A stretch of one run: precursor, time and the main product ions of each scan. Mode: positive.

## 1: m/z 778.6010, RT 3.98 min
124.080:9 142.089:6 150.098:6 154.092:5 166.089:6 196.101:10 214.113:100 215.118:9 232.124:53 233.126:4 250.135:14 274.133:18 292.146:5 742.574:15 743.578:7 760.587:69 761.586:26 762.594:6 778.597:69

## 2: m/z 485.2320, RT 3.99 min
106.068:12 107.090:6 107.972:9 121.103:7 138.067:100 139.075:6 145.974:7 151.116:6 172.981:19 179.062:7 211.126:7 212.109:7 234.078:6 236.918:7 249.277:8 282.226:11 330.243:9 341.307:9 359.161:12 385.149:10 418.310:7 427.790:11

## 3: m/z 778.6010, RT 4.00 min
124.079:4 142.091:5 196.101:8 214.113:92 215.115:6 232.123:54 233.125:4 250.133:17 274.134:13 292.145:4 724.563:6 742.571:20 743.576:9 760.582:92 761.585:39 762.588:7 778.594:100

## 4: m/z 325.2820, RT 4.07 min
79.059:9 91.058:6 140.051:11 167.067:43 168.068:10 185.072:9 186.221:5 200.937:5 207.886:15 209.880:100 210.004:12 210.874:22 225.887:6 227.888:56 227.918:4 228.891:9 245.894:4

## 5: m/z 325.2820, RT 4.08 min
90.047:5 167.071:12 198.938:6 209.877:100 210.873:10 210.886:5 227.891:36 245.887:11 245.902:7 245.905:4

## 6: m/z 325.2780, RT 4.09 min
85.078:8 103.060:4 155.070:8 167.064:10 209.880:100 210.878:21 227.889:46 228.891:7

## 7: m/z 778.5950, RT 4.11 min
196.101:5 214.112:22 232.122:26 250.134:40 251.137:3 274.133:11 292.144:8 724.563:4 742.570:13 743.572:5 760.582:54 761.585:23 762.587:5 778.593:100

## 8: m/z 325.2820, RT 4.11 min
85.080:31 86.060:5 91.057:4 140.056:4 167.064:8 207.883:6 209.878:100 210.880:7 227.890:27 240.235:8

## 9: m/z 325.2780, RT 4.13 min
71.062:7 85.081:46 122.114:4 131.090:6 167.067:7 207.875:9 209.880:100 225.886:6 227.890:40 240.243:12 245.902:12

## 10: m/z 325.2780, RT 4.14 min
70.069:6 71.061:12 71.091:8 85.079:57 96.064:5 101.053:6 103.059:4 114.058:5 116.053:8 167.062:14 185.074:8 192.068:5 205.824:14 207.877:5 209.876:100 210.883:12 225.885:5 227.888:66 228.899:5 240.235:11 245.899:22 268.298:7

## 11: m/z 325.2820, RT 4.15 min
71.064:4 85.079:58 103.058:5 131.083:6 167.924:6 177.973:5 199.934:5 207.883:5 209.880:100 210.877:29 227.892:54 228.886:6 245.906:10 246.730:4

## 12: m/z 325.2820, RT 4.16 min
85.080:30 88.027:16 109.102:8 116.055:7 207.884:12 209.878:100 210.895:5 227.889:55 237.125:4 240.251:7 245.898:7 268.294:9

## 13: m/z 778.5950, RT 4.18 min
112.078:4 114.097:3 124.080:3 130.089:6 150.098:4 152.073:3 166.090:5 168.108:4 184.100:4 196.099:11 214.113:40 215.110:3 232.124:30 250.133:31 274.139:11 292.144:14 725.579:4 742.574:11 743.578:10 760.593:55 761.582:23 778.596:100

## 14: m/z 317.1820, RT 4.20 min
67.059:6 79.983:8 83.088:6 94.070:6 95.084:7 105.079:6 106.042:8 107.049:9 117.074:6 118.047:6 120.084:100 121.075:6 131.092:10 133.914:13 150.094:20 163.133:7 165.926:37 170.162:8 201.935:7 216.931:6 233.127:7 262.119:6

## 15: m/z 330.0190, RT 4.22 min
59.994:8 81.077:4 88.025:100 89.028:5 90.021:15 116.058:23 117.059:9 118.054:8 136.008:7 148.030:8 179.972:5 210.877:4 212.959:6 230.972:8

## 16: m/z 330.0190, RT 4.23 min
59.993:9 88.024:100 89.032:4 90.020:9 116.057:49 117.054:7 118.052:6 148.029:8 210.878:13 211.874:8 212.956:6 227.896:4

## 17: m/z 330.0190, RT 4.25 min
88.025:100 90.019:9 116.057:41 117.062:5 212.960:12 278.886:4

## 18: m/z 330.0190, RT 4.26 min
59.992:9 88.025:100 89.029:9 90.022:11 116.057:37 117.054:9 118.053:7 179.982:5 212.959:7

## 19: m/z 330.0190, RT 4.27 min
59.994:9 61.988:5 88.026:100 89.022:6 90.026:8 91.059:11 116.057:65 118.050:5 119.089:6 120.048:4 136.006:5 148.026:9 151.022:4 209.878:4 210.877:4 211.876:9 212.957:4 216.870:4 229.898:7

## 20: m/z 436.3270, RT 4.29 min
81.049:11 95.065:10 134.064:5 138.070:100 139.075:6 156.076:4

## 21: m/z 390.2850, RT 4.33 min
81.049:23 91.054:7 95.061:5 138.071:100 139.072:11

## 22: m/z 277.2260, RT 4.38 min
77.038:24 79.059:10 91.059:16 93.073:9 95.088:18 105.073:15 107.087:10 132.908:63 133.916:100 138.969:11 149.913:52 150.917:70 167.924:44 168.922:10 174.922:15 195.922:10 198.938:17 201.056:22 202.055:11 208.095:19 216.947:17 223.113:10

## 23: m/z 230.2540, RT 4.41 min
77.042:26 95.053:42 96.056:6 105.037:19 108.023:5 123.048:8 151.044:100 152.046:20

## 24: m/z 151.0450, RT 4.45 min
52.034:6 65.044:33 69.998:6 70.959:7 80.021:5 80.031:12 81.030:17 95.053:43 99.968:8 102.050:6 103.063:6 107.017:12 108.023:100 114.047:7 123.047:17 124.969:6 126.965:12

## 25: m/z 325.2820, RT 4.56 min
116.058:4 157.093:8 207.890:8 209.879:100 210.875:15 227.888:72 245.900:7 250.905:9

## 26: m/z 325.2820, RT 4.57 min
207.879:5 209.879:100 210.877:12 225.897:4 227.889:42 245.899:9

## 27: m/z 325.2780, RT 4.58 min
187.092:5 207.885:6 209.880:100 210.885:12 227.891:39 228.890:6 252.193:11

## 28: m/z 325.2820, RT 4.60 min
209.879:100 210.882:12 227.890:43 245.897:4

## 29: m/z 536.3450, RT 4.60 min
67.058:11 69.073:7 81.073:13 83.089:15 93.073:21 95.089:30 97.103:15 107.089:15 109.109:8 111.085:11 114.096:53 115.100:6 121.107:19 135.121:7 149.137:15 325.280:100 326.283:12

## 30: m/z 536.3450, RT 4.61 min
69.075:8 77.041:8 79.058:9 81.073:17 83.089:18 85.107:6 93.071:16 95.089:36 97.105:13 107.089:8 109.104:16 111.084:9 114.095:62 115.096:10 121.106:29 123.117:5 126.100:6 135.120:19 149.138:10 187.883:8 325.279:100 326.280:19

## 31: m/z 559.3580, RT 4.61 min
137.112:48 138.117:4 155.120:11 217.078:8 235.090:100 236.096:8

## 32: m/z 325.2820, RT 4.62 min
209.879:100 210.879:12 227.889:50 245.902:14

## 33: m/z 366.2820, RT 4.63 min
79.058:4 81.049:46 95.060:5 136.076:4 138.070:100 139.075:5 141.085:8 147.045:4 185.136:6 187.008:5 224.896:9 287.859:10

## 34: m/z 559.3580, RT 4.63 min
137.112:54 138.108:6 155.122:12 217.078:11 235.091:100 236.092:14 325.290:5

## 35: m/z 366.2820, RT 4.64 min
81.050:18 95.065:8 109.101:5 138.070:100 156.082:16

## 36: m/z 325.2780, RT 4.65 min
167.067:11 207.885:5 209.880:100 210.877:12 227.894:42 228.893:6 245.902:13

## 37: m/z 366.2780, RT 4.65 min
81.047:73 93.073:4 121.882:6 135.982:4 138.070:100 139.071:17 156.082:12 157.097:7 165.144:5 166.934:4 170.077:5 209.881:4 222.182:5 235.950:4 241.245:12 245.901:4 287.853:13 360.802:8

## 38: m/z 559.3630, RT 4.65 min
137.113:62 155.123:21 217.082:11 235.090:100 236.099:7 416.023:5

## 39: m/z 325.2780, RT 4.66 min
185.071:11 207.894:8 209.879:100 210.884:8 227.891:44 245.895:10

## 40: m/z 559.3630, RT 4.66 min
137.113:100 138.114:10 151.154:9 155.119:17 156.122:6 207.172:11 217.085:12 235.092:97 235.171:9 236.096:13 325.273:5 541.343:4 542.282:5

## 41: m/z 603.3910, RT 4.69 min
123.094:4 137.115:7 163.127:23 181.136:10 243.094:5 261.106:100 262.109:13 279.117:8

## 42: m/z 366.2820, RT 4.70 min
81.048:37 95.066:6 138.071:100 139.072:18 156.087:7 287.868:5

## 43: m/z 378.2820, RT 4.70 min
81.048:29 138.070:100 139.072:10 156.079:5

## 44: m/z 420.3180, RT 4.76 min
79.055:5 91.063:5 107.088:15 108.087:49 113.943:5 118.070:18 119.074:6 124.079:11 134.067:11 136.078:100 148.080:6 152.059:11 152.077:38 161.080:11 162.103:7 216.149:5 224.104:5 229.109:7 257.138:6 299.888:5 319.314:21 402.293:5

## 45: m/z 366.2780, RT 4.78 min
81.049:33 95.062:5 138.070:100 139.074:11 156.081:7 234.988:7 270.858:6

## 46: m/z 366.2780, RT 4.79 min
81.047:41 81.063:6 105.079:5 131.091:5 138.070:100 139.071:8 156.082:8 223.051:5 270.859:5 287.855:14 324.334:7

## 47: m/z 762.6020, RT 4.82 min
124.078:12 126.092:13 131.112:5 142.090:14 152.112:7 154.095:7 168.111:6 173.142:5 198.118:100 199.124:9 216.129:81 217.136:16 320.190:6 447.189:5 556.977:7 561.342:8 568.639:14 744.581:13 744.610:10 744.625:5 746.639:8 762.604:7

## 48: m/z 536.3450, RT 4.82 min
109.104:9 114.095:100 115.099:8 121.100:5 132.108:4 136.077:5 139.113:4 149.139:8 155.021:4 245.070:9 314.143:9 318.255:7 325.278:83 326.275:4 326.302:21 380.161:5 381.167:16 406.169:7 436.171:22 470.157:14 471.157:5 476.818:8

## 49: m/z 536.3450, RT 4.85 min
114.095:77 115.098:6 325.279:100 326.285:12

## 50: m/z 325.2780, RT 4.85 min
116.072:11 207.880:5 209.880:100 210.886:10 227.887:86 228.881:6 285.057:5

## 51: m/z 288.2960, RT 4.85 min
70.070:14 88.078:19 91.052:7 107.095:8 129.068:7 145.070:10 173.102:12 174.072:7 174.100:7 175.086:8 191.108:9 200.936:9 203.116:42 217.121:41 217.166:8 219.131:9 233.160:85 234.157:10 249.188:100 250.191:12 250.208:9 270.289:11

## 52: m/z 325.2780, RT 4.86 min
91.058:5 159.096:7 183.080:6 200.151:14 207.877:6 207.896:5 209.880:100 210.882:9 227.890:50 228.931:5 245.895:23 267.991:5

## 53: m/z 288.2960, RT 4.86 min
88.081:5 145.074:7 149.064:4 191.113:24 203.110:23 217.131:17 217.161:6 219.142:5 233.158:72 234.159:10 249.191:100 288.292:5

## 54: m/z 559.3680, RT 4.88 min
111.090:6 137.112:72 138.116:6 155.123:90 217.084:19 235.091:100 236.090:5 379.240:4 441.016:7

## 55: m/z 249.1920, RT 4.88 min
91.058:11 93.037:9 107.059:19 115.054:12 120.966:23 132.907:38 133.909:31 134.900:11 147.087:13 149.091:8 149.912:100 150.920:13 151.914:9 156.975:12 191.147:19 203.097:9 203.115:12 217.114:10 217.130:14 218.136:11 218.888:17 233.162:39

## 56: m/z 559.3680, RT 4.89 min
111.095:6 137.111:95 138.113:12 155.121:90 156.124:5 217.081:22 235.089:100 236.097:6 326.286:7 340.295:4 541.357:4

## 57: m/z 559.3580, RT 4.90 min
111.096:14 137.111:81 138.114:9 155.122:64 156.126:5 158.131:4 217.077:32 235.090:100 236.088:10 304.996:7 325.290:5 541.343:7 559.364:5

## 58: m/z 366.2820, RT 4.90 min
81.048:35 95.064:6 138.070:100 139.073:10 156.082:5

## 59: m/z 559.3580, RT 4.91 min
111.099:5 137.111:83 137.175:4 138.117:20 155.122:81 156.120:11 176.044:6 217.078:24 235.089:100 325.284:6

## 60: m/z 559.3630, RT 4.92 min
111.093:7 137.110:85 138.115:9 155.123:100 156.129:11 217.086:18 235.090:67 325.282:12 541.345:8

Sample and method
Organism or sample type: Burkholderia glumae
Mass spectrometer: Xevo G2 Q-Tof
Preparation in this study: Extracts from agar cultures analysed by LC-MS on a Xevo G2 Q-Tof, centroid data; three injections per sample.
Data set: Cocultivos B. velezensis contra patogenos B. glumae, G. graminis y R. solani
